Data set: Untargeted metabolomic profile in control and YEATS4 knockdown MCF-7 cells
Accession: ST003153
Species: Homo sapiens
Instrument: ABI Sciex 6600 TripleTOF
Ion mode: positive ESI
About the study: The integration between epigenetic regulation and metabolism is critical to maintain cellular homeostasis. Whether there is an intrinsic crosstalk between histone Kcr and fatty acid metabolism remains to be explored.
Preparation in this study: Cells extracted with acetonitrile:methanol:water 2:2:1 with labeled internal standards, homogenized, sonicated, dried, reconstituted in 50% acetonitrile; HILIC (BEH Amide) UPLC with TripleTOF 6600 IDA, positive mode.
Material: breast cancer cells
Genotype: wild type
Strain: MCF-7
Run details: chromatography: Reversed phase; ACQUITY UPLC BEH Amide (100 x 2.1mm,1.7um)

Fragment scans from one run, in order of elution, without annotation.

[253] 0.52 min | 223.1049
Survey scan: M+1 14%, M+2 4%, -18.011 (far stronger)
{"MZ": [55.006, 79.054, 87.043, 93.050, 95.023, 105.035, 112.056, 121.030, 123.084, 127.056, 147.059, 148.078, 149.027, 151.062, 152.883, 163.007, 189.028, 207.042],
 "intensity": [7, 7, 7, 7, 7, 15, 22, 15, 7, 7, 6, 6, 100, 6, 7, 7, 7, 7]}

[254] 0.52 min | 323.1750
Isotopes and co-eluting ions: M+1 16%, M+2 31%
{"MZ": [57.069, 58.073, 66.035, 69.070, 71.055, 81.073, 95.088, 97.088, 105.075, 109.104, 123.122, 143.076, 147.059, 159.123, 163.119, 187.108, 223.977, 323.173],
 "intensity": [100, 33, 33, 100, 33, 33, 33, 33, 33, 33, 33, 33, 33, 33, 100, 33, 33, 67]}

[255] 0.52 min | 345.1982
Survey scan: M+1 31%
{"MZ": [79.056, 91.054, 95.086, 105.038, 107.051, 115.057, 117.076, 119.088, 129.074, 131.087, 133.069, 145.072, 147.083, 205.111, 216.103, 223.124],
 "intensity": [4, 15, 4, 20, 7, 4, 4, 4, 9, 100, 10, 4, 4, 4, 4, 7]}

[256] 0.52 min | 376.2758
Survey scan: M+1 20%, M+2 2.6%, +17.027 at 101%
{"MZ": [57.071, 209.136, 210.119, 218.137, 219.122, 275.185, 292.215, 293.198, 302.199, 358.262],
 "intensity": [21, 29, 2, 5, 3, 10, 50, 57, 100, 11]}

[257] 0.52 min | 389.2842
{"MZ": [209.138, 292.212, 293.198, 302.199, 358.267, 376.273],
 "intensity": [3, 5, 6, 13, 2, 100]}

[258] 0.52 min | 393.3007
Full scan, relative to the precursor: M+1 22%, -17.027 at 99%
{"MZ": [57.071, 209.136, 275.188, 292.215, 293.198, 302.199, 358.262, 375.121, 376.271, 377.269, 377.444],
 "intensity": [4, 7, 3, 12, 23, 32, 7, 3, 100, 6, 2]}

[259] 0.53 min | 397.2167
{"MZ": [293.198, 302.201, 376.273],
 "intensity": [4, 7, 100]}

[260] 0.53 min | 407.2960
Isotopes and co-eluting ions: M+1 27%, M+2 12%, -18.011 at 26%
{"MZ": [41.040, 57.072, 69.071, 71.087, 111.118, 129.130, 149.027, 167.039, 307.213, 376.279, 380.281, 390.283],
 "intensity": [3, 4, 20, 7, 7, 4, 100, 4, 3, 17, 12, 31]}

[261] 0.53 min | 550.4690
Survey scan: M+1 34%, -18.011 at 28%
{"MZ": [57.072, 69.071, 104.028, 149.032, 159.121, 167.033, 174.094, 175.130, 193.121, 209.968, 221.121, 256.274, 293.203, 322.186, 376.271, 390.288, 532.462, 550.471],
 "intensity": [4, 8, 4, 11, 4, 8, 8, 4, 4, 4, 8, 15, 8, 8, 30, 23, 11, 100]}

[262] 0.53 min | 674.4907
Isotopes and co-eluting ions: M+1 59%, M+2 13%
{"MZ": [56.980, 79.991, 81.881, 119.076, 130.971, 150.983, 194.812, 195.924, 256.286, 275.955, 297.320, 323.198, 376.273, 433.212, 489.290, 545.345, 550.477, 674.499],
 "intensity": [25, 25, 25, 25, 25, 25, 25, 25, 25, 25, 25, 75, 50, 50, 75, 50, 100, 50]}

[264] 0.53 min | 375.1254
{"MZ": [41.040, 57.071, 123.083, 190.121, 207.143, 208.131, 234.141, 259.156, 274.186, 276.180, 290.208, 291.207, 318.193, 332.253],
 "intensity": [7, 57, 2, 4, 18, 4, 12, 8, 2, 3, 2, 100, 14, 6]}

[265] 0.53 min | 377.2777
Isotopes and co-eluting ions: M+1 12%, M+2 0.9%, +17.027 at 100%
{"MZ": [57.071, 58.075, 209.136, 210.139, 276.191, 292.213, 293.213, 294.200, 302.197, 303.202, 359.266, 377.280],
 "intensity": [2, 1, 1, 1, 1, 1, 4, 5, 1, 10, 1, 100]}

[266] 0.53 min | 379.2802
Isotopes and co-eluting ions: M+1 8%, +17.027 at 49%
{"MZ": [293.213, 294.200, 303.202, 377.278, 379.281],
 "intensity": [3, 4, 8, 100, 8]}

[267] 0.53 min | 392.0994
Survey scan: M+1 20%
{"MZ": [41.041, 57.070, 85.065, 102.097, 149.031, 150.029, 163.085, 207.119, 224.145, 225.131, 256.272, 290.196, 291.173, 292.208, 295.214, 308.212, 374.262, 379.287],
 "intensity": [3, 58, 3, 3, 7, 5, 4, 26, 17, 3, 5, 8, 3, 4, 4, 100, 32, 32]}

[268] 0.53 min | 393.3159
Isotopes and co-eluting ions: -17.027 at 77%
{"MZ": [57.072, 209.136, 275.188, 292.215, 293.199, 302.199, 358.265, 375.124, 376.277, 377.267],
 "intensity": [6, 11, 4, 16, 37, 44, 10, 5, 100, 7]}

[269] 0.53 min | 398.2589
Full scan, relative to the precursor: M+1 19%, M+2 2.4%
{"MZ": [292.215, 293.196, 302.199, 376.277, 377.272, 398.259],
 "intensity": [4, 6, 12, 100, 2, 69]}

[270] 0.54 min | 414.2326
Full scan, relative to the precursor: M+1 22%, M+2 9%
{"MZ": [398.256, 414.231],
 "intensity": [100, 67]}

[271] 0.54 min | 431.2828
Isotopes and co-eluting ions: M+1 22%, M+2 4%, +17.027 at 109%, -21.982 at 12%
{"MZ": [57.071, 85.067, 157.055, 205.131, 222.134, 270.325, 273.221, 289.189, 306.190, 307.204, 347.222, 373.254, 390.255, 391.267, 414.237],
 "intensity": [32, 3, 3, 3, 10, 3, 3, 100, 33, 49, 3, 8, 3, 33, 55]}

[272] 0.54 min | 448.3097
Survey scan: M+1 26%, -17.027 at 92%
{"MZ": [57.073, 246.138, 289.189, 306.195, 307.204, 330.191, 373.251, 376.268, 391.258, 431.281],
 "intensity": [6, 3, 63, 12, 18, 3, 3, 20, 100, 32]}

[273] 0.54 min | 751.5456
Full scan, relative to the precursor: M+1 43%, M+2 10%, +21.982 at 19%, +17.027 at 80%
{"MZ": [376.277],
 "intensity": [100]}

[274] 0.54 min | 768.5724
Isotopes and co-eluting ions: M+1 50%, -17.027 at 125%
{"MZ": [376.274, 393.301],
 "intensity": [100, 55]}

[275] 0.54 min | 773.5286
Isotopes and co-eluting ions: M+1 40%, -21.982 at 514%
{"MZ": [376.274, 393.304, 398.259],
 "intensity": [72, 23, 100]}

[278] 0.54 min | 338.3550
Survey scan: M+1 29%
{"MZ": [55.054, 57.069, 67.056, 69.073, 71.087, 81.072, 83.089, 85.104, 95.089, 97.105, 100.077, 107.089, 109.102, 111.081, 114.095, 121.103, 125.098, 135.118],
 "intensity": [33, 56, 44, 97, 47, 61, 81, 20, 55, 100, 33, 36, 27, 41, 27, 41, 22, 21]}

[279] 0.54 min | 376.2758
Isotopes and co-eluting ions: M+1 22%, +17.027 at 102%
{"MZ": [57.071, 209.136, 218.137, 219.120, 275.186, 292.215, 293.199, 302.199, 358.262],
 "intensity": [18, 26, 5, 2, 9, 40, 52, 100, 10]}

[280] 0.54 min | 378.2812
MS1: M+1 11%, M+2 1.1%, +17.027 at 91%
{"MZ": [57.071, 209.134, 292.215, 293.199, 302.197, 304.206, 358.265, 376.277, 378.280],
 "intensity": [3, 5, 7, 11, 17, 4, 3, 100, 53]}

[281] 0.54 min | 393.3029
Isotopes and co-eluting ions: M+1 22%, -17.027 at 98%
{"MZ": [57.071, 209.136, 275.186, 292.215, 293.199, 302.199, 358.262, 375.124, 376.274, 377.270, 377.447],
 "intensity": [5, 9, 3, 13, 28, 38, 9, 4, 100, 6, 2]}

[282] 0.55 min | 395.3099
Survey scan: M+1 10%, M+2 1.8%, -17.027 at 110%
{"MZ": [302.202, 376.274, 378.280],
 "intensity": [3, 39, 100]}

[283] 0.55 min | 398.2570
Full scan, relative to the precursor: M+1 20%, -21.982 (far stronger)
{"MZ": [378.280, 398.259],
 "intensity": [43, 100]}

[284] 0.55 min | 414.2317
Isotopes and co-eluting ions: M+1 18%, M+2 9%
{"MZ": [45.034, 57.070, 71.087, 85.103, 89.062, 121.067, 133.090, 165.097, 271.165, 398.253, 414.231],
 "intensity": [5, 2, 11, 5, 9, 7, 3, 10, 6, 100, 91]}

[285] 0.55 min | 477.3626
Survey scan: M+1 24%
{"MZ": [60.046, 102.093, 376.271, 414.228],
 "intensity": [100, 60, 21, 11]}

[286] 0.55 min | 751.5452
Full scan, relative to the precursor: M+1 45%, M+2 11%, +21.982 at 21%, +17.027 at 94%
{"MZ": [376.274],
 "intensity": [100]}

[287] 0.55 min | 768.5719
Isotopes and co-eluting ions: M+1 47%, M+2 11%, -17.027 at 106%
{"MZ": [376.277, 393.301],
 "intensity": [100, 32]}

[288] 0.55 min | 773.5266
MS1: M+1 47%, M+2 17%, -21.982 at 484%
{"MZ": [376.277, 393.301, 398.259],
 "intensity": [47, 16, 100]}

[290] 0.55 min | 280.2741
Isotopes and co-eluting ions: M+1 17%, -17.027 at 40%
{"MZ": [55.056, 67.058, 69.071, 71.088, 79.055, 81.072, 83.088, 91.056, 93.070, 95.088, 97.102, 107.087, 109.104, 123.120, 133.103, 149.029, 150.033, 161.139],
 "intensity": [33, 54, 100, 18, 21, 83, 68, 16, 17, 82, 36, 20, 37, 22, 15, 46, 38, 15]}

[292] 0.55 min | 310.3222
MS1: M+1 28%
{"MZ": [55.056, 57.072, 67.059, 69.073, 71.084, 81.069, 83.086, 86.065, 93.076, 95.089, 97.103, 100.085, 109.106, 111.081, 114.095, 121.106, 128.113, 135.121],
 "intensity": [27, 38, 16, 100, 22, 39, 68, 16, 22, 51, 64, 16, 27, 38, 22, 22, 27, 22]}

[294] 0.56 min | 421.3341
{"MZ": [46.066, 105.071, 376.274],
 "intensity": [2, 4, 100]}

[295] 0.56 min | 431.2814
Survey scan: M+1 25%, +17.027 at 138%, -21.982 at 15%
{"MZ": [57.072, 62.060, 81.073, 109.104, 119.090, 165.094, 222.134, 237.136, 246.129, 289.186, 306.192, 307.201, 373.262, 376.276, 391.261, 404.269, 413.322, 431.281],
 "intensity": [11, 4, 4, 7, 4, 4, 9, 4, 7, 100, 31, 54, 11, 75, 71, 4, 4, 4]}

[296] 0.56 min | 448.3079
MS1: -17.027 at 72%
{"MZ": [57.071, 222.132, 289.189, 306.192, 307.204, 330.196, 347.216, 376.287, 391.261, 431.281],
 "intensity": [4, 2, 54, 10, 19, 3, 3, 5, 100, 21]}

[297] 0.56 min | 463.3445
{"MZ": [60.045, 81.076, 88.078, 160.082, 177.105, 289.184, 292.213, 293.191, 306.197, 307.201, 332.248, 342.035, 344.251, 376.268, 391.267, 408.263, 431.284, 445.383],
 "intensity": [21, 2, 100, 2, 2, 5, 2, 2, 2, 2, 2, 2, 2, 46, 19, 2, 5, 3]}

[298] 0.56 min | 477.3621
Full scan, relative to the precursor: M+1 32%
{"MZ": [43.018, 60.046, 102.093, 376.271],
 "intensity": [3, 100, 55, 20]}

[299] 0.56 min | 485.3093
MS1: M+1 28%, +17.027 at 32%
{"MZ": [60.048, 91.057, 102.092, 133.105, 149.099, 376.271],
 "intensity": [9, 7, 8, 100, 3, 5]}

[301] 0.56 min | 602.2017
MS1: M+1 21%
{"MZ": [45.034, 53.010, 89.059, 133.088, 177.116, 189.119, 391.047, 435.078, 453.083, 479.110, 485.363, 497.112, 523.148, 541.140, 567.449, 583.394, 585.178, 602.207],
 "intensity": [14, 2, 58, 48, 11, 3, 100, 55, 2, 29, 2, 4, 2, 7, 2, 2, 73, 2]}

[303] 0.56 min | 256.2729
{"MZ": [43.056, 44.015, 57.071, 67.054, 69.070, 71.089, 74.060, 81.076, 83.086, 85.104, 88.079, 93.073, 95.093, 97.105, 100.078, 102.092, 116.112, 256.272],
 "intensity": [52, 8, 33, 8, 16, 12, 20, 8, 12, 8, 57, 8, 16, 12, 8, 34, 16, 100]}

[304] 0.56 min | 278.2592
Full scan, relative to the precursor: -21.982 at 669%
{"MZ": [55.053, 57.071, 67.054, 77.029, 79.062, 81.072, 83.087, 84.080, 95.089, 107.083, 109.112, 121.104, 131.084, 133.106, 135.124, 147.117, 149.135, 155.070],
 "intensity": [12, 25, 82, 12, 12, 100, 25, 12, 62, 37, 25, 25, 25, 37, 25, 25, 25, 37]}

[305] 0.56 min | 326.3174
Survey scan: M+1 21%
{"MZ": [43.053, 44.050, 55.056, 57.070, 62.061, 67.058, 69.071, 71.087, 79.057, 81.073, 83.086, 93.074, 95.085, 97.102, 109.105, 121.104, 308.306, 309.281],
 "intensity": [3, 43, 4, 6, 100, 9, 20, 6, 4, 9, 8, 3, 11, 6, 3, 7, 9, 6]}

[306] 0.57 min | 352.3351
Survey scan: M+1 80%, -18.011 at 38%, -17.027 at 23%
{"MZ": [43.055, 55.057, 57.071, 62.060, 67.055, 69.071, 71.086, 81.074, 83.083, 93.073, 95.092, 97.107, 109.105, 115.077, 121.104, 131.094, 135.119, 148.125],
 "intensity": [23, 23, 35, 35, 78, 46, 23, 100, 58, 35, 46, 35, 35, 23, 46, 23, 23, 23]}

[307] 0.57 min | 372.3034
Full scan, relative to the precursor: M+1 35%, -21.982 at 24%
{"MZ": [44.049, 62.061, 79.053, 81.070, 91.054, 93.072, 95.088, 105.071, 107.087, 117.073, 119.082, 131.090, 133.106, 145.107, 159.121, 171.119, 215.072, 261.030],
 "intensity": [20, 100, 14, 18, 23, 33, 20, 14, 14, 14, 14, 14, 22, 14, 14, 18, 14, 22]}

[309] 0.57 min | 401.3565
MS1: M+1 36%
{"MZ": [57.070, 69.073, 81.072, 95.086, 105.074, 109.104, 111.119, 119.090, 135.123, 157.105, 175.117, 177.133, 207.214, 273.233, 315.279, 365.333, 383.345, 401.355],
 "intensity": [6, 6, 10, 29, 100, 13, 6, 17, 6, 6, 17, 7, 7, 6, 7, 13, 66, 60]}

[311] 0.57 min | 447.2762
{"MZ": [57.072, 69.074, 71.087, 85.100, 91.056, 105.074, 107.090, 109.105, 119.088, 126.028, 135.088, 149.029, 262.128, 318.198, 323.203, 346.188, 391.128, 415.335],
 "intensity": [6, 3, 6, 3, 3, 3, 3, 3, 100, 3, 5, 6, 5, 10, 5, 6, 6, 5]}

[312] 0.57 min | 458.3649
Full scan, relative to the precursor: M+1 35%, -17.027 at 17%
{"MZ": [43.054, 45.034, 57.070, 71.088, 85.105, 89.062, 121.067, 127.152, 133.090, 147.083, 148.007, 165.095, 177.114, 209.124, 247.213, 291.243, 315.191, 441.341],
 "intensity": [8, 22, 16, 54, 28, 80, 48, 10, 100, 6, 12, 58, 18, 45, 21, 37, 89, 6]}

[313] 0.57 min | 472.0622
{"MZ": [71.084, 85.107, 89.063, 97.080, 121.066, 126.025, 133.084, 151.057, 165.097, 208.071, 209.122, 227.132, 247.217, 271.158, 291.245, 315.186, 391.080, 426.052],
 "intensity": [47, 31, 47, 31, 47, 78, 62, 31, 78, 31, 62, 31, 47, 31, 91, 100, 31, 31]}

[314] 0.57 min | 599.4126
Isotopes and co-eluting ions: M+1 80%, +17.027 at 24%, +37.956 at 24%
{"MZ": [73.035, 115.092, 123.120, 148.102, 184.175, 205.139, 207.882, 224.061, 235.110, 242.783, 243.124, 259.171, 282.311, 296.901, 298.211, 385.291, 581.444, 599.409],
 "intensity": [11, 11, 11, 11, 11, 11, 11, 23, 11, 11, 11, 11, 11, 11, 11, 34, 23, 100]}

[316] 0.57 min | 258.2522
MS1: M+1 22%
{"MZ": [41.039, 43.056, 44.050, 55.054, 57.072, 58.069, 62.060, 69.073, 71.086, 72.045, 79.059, 81.072, 83.086, 85.102, 163.155, 212.247, 230.257, 240.243],
 "intensity": [19, 56, 37, 19, 37, 19, 37, 28, 47, 63, 19, 19, 28, 28, 28, 47, 100, 28]}

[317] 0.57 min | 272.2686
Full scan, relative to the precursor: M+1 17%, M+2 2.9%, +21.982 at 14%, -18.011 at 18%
{"MZ": [43.054, 57.070, 58.066, 70.065, 71.087, 72.082, 86.062, 100.078, 104.074, 118.092, 212.241, 230.259, 254.258, 272.265],
 "intensity": [5, 9, 4, 5, 4, 3, 24, 29, 3, 5, 6, 3, 100, 19]}

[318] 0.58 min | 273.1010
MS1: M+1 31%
{"MZ": [57.072, 58.075, 70.068, 71.090, 72.090, 86.062, 87.065, 93.069, 100.077, 101.083, 118.089, 202.083, 212.249, 213.250, 254.258, 255.095, 255.259, 273.101],
 "intensity": [6, 2, 2, 3, 2, 22, 8, 2, 18, 6, 4, 3, 3, 3, 40, 3, 72, 100]}

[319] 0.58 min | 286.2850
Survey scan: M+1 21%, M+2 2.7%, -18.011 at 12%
{"MZ": [43.056, 56.048, 57.070, 58.067, 70.064, 71.087, 85.103, 86.061, 100.078, 104.074, 118.089, 226.259, 255.257, 268.271, 273.098, 286.283],
 "intensity": [2, 2, 5, 3, 3, 3, 2, 19, 56, 2, 8, 9, 5, 100, 3, 30]}

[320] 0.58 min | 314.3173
{"MZ": [43.056, 44.050, 55.057, 57.076, 62.062, 69.068, 71.088, 86.061, 95.086, 100.078, 144.046, 166.168, 171.090, 197.082, 252.129, 268.271, 286.283, 296.301],
 "intensity": [6, 32, 6, 6, 55, 13, 13, 19, 13, 32, 19, 13, 13, 13, 13, 100, 32, 48]}

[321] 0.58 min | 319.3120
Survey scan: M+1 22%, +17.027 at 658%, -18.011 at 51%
{"MZ": [43.018, 57.073, 67.056, 69.071, 71.087, 72.080, 81.076, 83.086, 95.088, 109.104, 113.061, 114.059, 119.090, 123.083, 133.106, 139.006, 157.052, 175.149],
 "intensity": [50, 50, 100, 50, 100, 50, 50, 50, 100, 100, 50, 50, 50, 100, 50, 100, 100, 100]}

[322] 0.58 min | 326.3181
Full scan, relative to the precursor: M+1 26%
{"MZ": [44.051, 45.035, 55.057, 57.073, 62.062, 67.055, 69.071, 71.089, 81.070, 83.090, 93.070, 95.089, 97.103, 107.090, 109.104, 121.106, 308.301, 309.296],
 "intensity": [31, 2, 4, 2, 100, 5, 13, 2, 4, 13, 3, 7, 5, 3, 3, 4, 7, 3]}

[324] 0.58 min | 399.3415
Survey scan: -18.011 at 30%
{"MZ": [57.071, 81.072, 83.086, 93.077, 109.027, 133.108, 141.075, 147.119, 153.003, 181.072, 197.061, 261.032, 273.103, 274.105, 355.078, 363.321, 381.126, 381.340],
 "intensity": [7, 7, 7, 7, 7, 7, 11, 7, 11, 11, 11, 100, 18, 24, 36, 11, 11, 11]}

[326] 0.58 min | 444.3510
{"MZ": [119.088],
 "intensity": [100]}

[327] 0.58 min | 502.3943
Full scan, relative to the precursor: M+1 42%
{"MZ": [45.033, 71.086, 85.104, 87.044, 89.062, 121.067, 127.153, 133.090, 147.083, 165.095, 177.114, 209.124, 247.211, 271.163, 291.243, 315.189, 359.221, 485.360],
 "intensity": [19, 29, 19, 7, 86, 31, 9, 100, 8, 39, 31, 22, 21, 8, 61, 7, 74, 20]}

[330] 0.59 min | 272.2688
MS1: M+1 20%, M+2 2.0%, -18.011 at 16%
{"MZ": [43.056, 57.071, 58.065, 70.067, 71.087, 72.082, 86.061, 100.078, 104.072, 118.088, 212.245, 230.259, 254.258, 272.270],
 "intensity": [3, 7, 4, 6, 5, 2, 21, 36, 3, 6, 5, 2, 100, 21]}

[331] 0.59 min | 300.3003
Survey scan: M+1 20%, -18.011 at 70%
{"MZ": [44.050, 55.054, 57.070, 62.062, 67.054, 69.069, 71.088, 83.090, 85.104, 86.061, 95.093, 100.080, 118.089, 212.245, 254.258, 272.263, 282.285, 283.273],
 "intensity": [8, 3, 13, 43, 3, 3, 10, 3, 4, 6, 6, 10, 4, 6, 100, 10, 4, 6]}

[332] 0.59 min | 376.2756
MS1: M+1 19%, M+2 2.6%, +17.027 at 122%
{"MZ": [57.071, 209.136, 218.135, 275.183, 292.215, 293.196, 302.197, 358.265, 376.274],
 "intensity": [2, 3, 1, 1, 4, 5, 8, 1, 100]}

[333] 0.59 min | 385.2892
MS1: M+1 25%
{"MZ": [57.035, 67.056, 77.040, 79.056, 81.072, 91.057, 93.072, 95.088, 105.072, 107.087, 117.073, 119.090, 121.103, 131.091, 133.103, 145.106, 302.197, 376.274],
 "intensity": [9, 47, 9, 52, 32, 49, 49, 22, 34, 20, 18, 22, 11, 22, 11, 13, 11, 100]}

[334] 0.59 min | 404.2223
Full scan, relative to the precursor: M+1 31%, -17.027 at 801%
{"MZ": [69.035, 83.050, 93.072, 105.072, 111.048, 121.069, 129.058, 147.069],
 "intensity": [10, 2, 5, 100, 3, 48, 6, 5]}

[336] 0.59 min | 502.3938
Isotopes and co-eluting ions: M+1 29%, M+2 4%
{"MZ": [45.033, 57.071, 71.087, 85.102, 87.047, 89.062, 119.088, 121.067, 133.089, 135.084, 165.099, 177.114, 209.122, 247.217, 291.241, 335.270, 359.223, 485.363],
 "intensity": [12, 11, 22, 14, 10, 72, 100, 18, 72, 35, 29, 22, 15, 25, 48, 8, 50, 23]}

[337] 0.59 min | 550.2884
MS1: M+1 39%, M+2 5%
{"MZ": [89.062, 119.088, 133.089, 135.084, 136.065, 165.095, 247.213, 291.238, 359.218, 485.376],
 "intensity": [3, 12, 3, 2, 100, 2, 3, 6, 3, 2]}

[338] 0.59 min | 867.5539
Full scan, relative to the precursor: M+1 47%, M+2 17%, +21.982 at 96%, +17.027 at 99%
{"MZ": [311.244, 385.288, 695.521, 867.551],
 "intensity": [3, 100, 3, 24]}

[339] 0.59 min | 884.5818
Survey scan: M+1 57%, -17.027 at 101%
{"MZ": [385.291],
 "intensity": [100]}

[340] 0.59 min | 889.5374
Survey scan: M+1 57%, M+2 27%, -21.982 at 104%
{"MZ": [385.291, 407.264, 505.255, 889.536],
 "intensity": [27, 1, 37, 100]}

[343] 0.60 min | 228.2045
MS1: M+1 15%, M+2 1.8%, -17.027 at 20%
{"MZ": [41.040, 55.055, 57.070, 67.056, 69.070, 79.055, 81.072, 83.088, 91.056, 93.070, 95.089, 97.103, 103.055, 105.074, 109.104, 120.084, 123.117, 133.103],
 "intensity": [9, 61, 4, 73, 18, 9, 66, 29, 7, 16, 100, 8, 11, 4, 33, 48, 8, 4]}

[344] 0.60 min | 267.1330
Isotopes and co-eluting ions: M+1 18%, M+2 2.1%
{"MZ": [43.019, 45.035, 55.054, 57.034, 61.029, 67.056, 69.035, 73.030, 77.041, 81.035, 83.051, 85.029, 91.056, 93.072, 95.088, 105.072, 111.047, 121.069],
 "intensity": [10, 6, 15, 15, 27, 4, 100, 10, 10, 5, 23, 29, 10, 76, 10, 7, 6, 71]}
